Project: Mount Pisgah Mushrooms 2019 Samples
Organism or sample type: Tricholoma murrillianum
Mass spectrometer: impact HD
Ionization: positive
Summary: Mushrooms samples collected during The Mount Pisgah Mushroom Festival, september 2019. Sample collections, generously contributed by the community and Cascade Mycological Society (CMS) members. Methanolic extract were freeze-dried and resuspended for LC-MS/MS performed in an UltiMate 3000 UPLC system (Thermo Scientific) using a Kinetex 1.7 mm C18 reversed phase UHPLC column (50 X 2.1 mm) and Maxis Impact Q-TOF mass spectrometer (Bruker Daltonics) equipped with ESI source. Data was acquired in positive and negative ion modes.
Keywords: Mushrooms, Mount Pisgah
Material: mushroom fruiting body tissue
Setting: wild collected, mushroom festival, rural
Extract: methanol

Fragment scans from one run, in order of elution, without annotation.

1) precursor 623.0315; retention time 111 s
623.0316:100 540.0045:67 477.9850:23 558.0153:22 475.9889:15 393.9641:14 455.9836:13 415.9677:9 541.0052:8 351.9518:6 413.9710:6 331.9436:6 353.9444:4 289.9323:4

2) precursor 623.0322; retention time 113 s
623.0314:100 540.0032:73 477.9844:28 558.0143:21 475.9885:17 393.9629:15 455.9822:12 415.9671:11 413.9712:10 541.0065:9 331.9435:7 351.9503:5 457.9783:5 269.9258:4 289.9317:3

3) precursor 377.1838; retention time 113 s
117.0310:100 260.1350:21 136.0532:16 200.1129:11 85.0017:10 144.0778:8 116.0464:7 86.0688:7 196.0440:5 99.0178:5 98.0707:4 70.0351:4 87.0720:4 120.0586:4

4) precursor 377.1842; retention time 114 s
117.0309:100 260.1358:23 85.0014:13 144.0805:12 136.0536:7 118.0330:5 98.0711:5 261.1411:5 99.0184:5 86.0696:4

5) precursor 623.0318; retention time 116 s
623.0323:100 540.0035:76 477.9849:28 558.0147:19 475.9891:15 455.9828:12 393.9647:12 415.9670:10 413.9721:9 541.0058:8 331.9449:7 289.9289:5 351.9512:5 353.9464:4 478.9784:4 457.9756:4

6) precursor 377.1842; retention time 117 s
117.0307:100 260.1364:25 85.0016:12 144.0810:12 118.0341:7 86.0697:5 99.0190:5 98.0705:4 261.1386:4

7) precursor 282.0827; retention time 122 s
282.0814:100 166.0279:96 117.0307:17 84.0542:10 130.0436:10 167.0329:9 132.0571:8 112.0122:7 233.0217:7 208.0454:7 103.0247:6 146.0458:6 148.0583:6 139.9807:6 86.0688:6 112.0356:5 95.0344:5 165.0375:5

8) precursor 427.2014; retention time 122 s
216.1071:100 343.1557:94 150.0704:63 198.0947:32 182.0993:29 391.1791:29 344.1587:26 180.0835:25 373.1655:21 244.0816:15 217.1122:14 166.0671:11 156.0822:10 265.1419:9 154.0668:8 292.1063:8 120.0572:7 200.1126:7

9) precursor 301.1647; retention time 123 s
158.0976:100 98.0707:21 116.0477:11 159.1009:9 86.0698:8 90.0271:6

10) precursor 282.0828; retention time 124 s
282.0826:100 166.0285:79 110.0467:13 84.0523:11 117.0299:10 167.0314:9 208.0401:8 70.0358:8 237.1079:7 156.0557:6 129.0822:5 122.0540:5 169.0853:5 99.0176:5 104.0407:5 233.0136:5 72.0536:4 190.0290:4

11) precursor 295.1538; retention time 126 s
136.0536:100 119.0255:17 91.0286:14 137.0570:9

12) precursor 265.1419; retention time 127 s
120.0569:100 72.0521:58 121.0602:15 166.0661:15 103.0285:5 70.0370:4 116.0460:4

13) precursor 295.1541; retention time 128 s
136.0536:100 119.0255:21 91.0277:13 137.0567:9

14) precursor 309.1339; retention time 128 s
132.0583:100 192.0843:99 193.0876:13 133.0618:11 105.0447:9 130.0431:8 135.0576:6 120.0561:5 117.0354:4 119.0502:4

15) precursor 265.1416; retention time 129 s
120.0572:100 72.0524:50 166.0675:20 121.0588:10

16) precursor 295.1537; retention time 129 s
136.0535:100 119.0254:23 91.0280:15 137.0566:10

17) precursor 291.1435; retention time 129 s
132.0428:100 136.0535:32 72.0153:18 91.0282:9 119.0246:9 86.0684:7 133.0455:5 144.0803:4

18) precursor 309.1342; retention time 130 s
192.0841:100 132.0583:81 120.0565:10 193.0885:10 105.0452:10 133.0608:9 117.0335:8 135.0580:6 146.0747:6 130.0436:5 110.0470:5 119.0491:5 84.0169:5 84.0532:5

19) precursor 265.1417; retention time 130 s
120.0571:100 72.0523:57 166.0664:14 85.0014:12 121.0589:10 103.0286:8 116.0462:6 73.0543:5

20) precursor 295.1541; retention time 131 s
136.0537:100 119.0254:23 91.0277:11 137.0563:8

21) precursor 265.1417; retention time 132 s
120.0574:100 85.0014:52 72.0520:39 105.0095:14 116.0468:13 121.0608:11 166.0670:10 103.0296:9 144.0820:8 153.0820:8 207.0479:7 70.0358:6 84.0549:6

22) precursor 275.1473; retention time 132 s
116.0467:100 170.0410:21 174.0571:10 99.0172:8 86.0701:7 110.0479:7 88.0117:7 129.0779:7 117.0510:6 152.0470:5 156.0498:5 202.0546:4 91.0281:4 158.0970:4 146.0388:4

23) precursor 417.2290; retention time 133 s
158.0978:100 208.0805:80 148.0541:28 144.0793:15 171.1299:14 86.0698:14 136.0532:14 72.0518:12 199.1269:11 185.1465:11 162.0570:9 200.1104:9 116.0462:9 216.0934:8 209.0824:8 229.1049:8 135.0449:8 201.1065:7

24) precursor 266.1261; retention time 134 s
85.0013:100 105.0081:32 120.0570:16 207.0484:12 144.0799:11 121.0618:10 153.0817:10 103.0291:6 266.1246:5 86.0049:5 84.0532:5 123.0199:5

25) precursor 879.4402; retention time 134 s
819.4165:100 879.4380:51 820.4202:44 313.1331:18 295.1213:15 821.4175:13 277.1094:12 448.2455:8 466.2523:8 585.3182:7 567.3076:7 603.3291:7 609.3205:6 297.1380:6 152.0865:6 568.3107:6 627.3262:6 296.1284:5

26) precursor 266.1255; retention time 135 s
85.0012:100 120.0575:19 105.0088:17 144.0805:13 207.0476:12 128.0471:10 129.0802:10 121.0598:10 70.0370:8 266.1236:8 136.0411:7 123.0197:7 84.0540:6 153.0824:6 86.0066:6 116.0478:6 160.0015:5 173.0406:5

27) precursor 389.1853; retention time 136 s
117.0307:100 246.1192:66 144.0805:57 116.0463:15 85.0013:11 130.0639:9 86.0699:8 128.0476:8 173.1087:8 247.1230:7 228.1057:7 118.0350:6 84.0527:6 272.1486:5 183.0936:5 158.0936:5 110.0458:5 144.0470:5

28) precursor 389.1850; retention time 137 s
117.0309:100 246.1195:71 144.0797:29 247.1236:12 116.0478:12 86.0689:10 130.0637:10 228.1080:10 128.0480:10 183.0957:7 84.0540:7 99.0194:7 173.1111:6 272.1472:6 185.1476:6 201.1060:6 85.0005:5 131.0588:5

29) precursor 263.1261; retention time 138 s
120.0569:100 116.0470:17 103.0295:13 121.0611:12 85.0013:6 70.0361:6 86.0691:5

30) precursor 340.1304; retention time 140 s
132.0582:100 117.0309:68 178.0674:19 85.0014:17 133.0616:10 99.0185:9 130.0428:8 150.0710:5 112.0153:5 120.0561:4
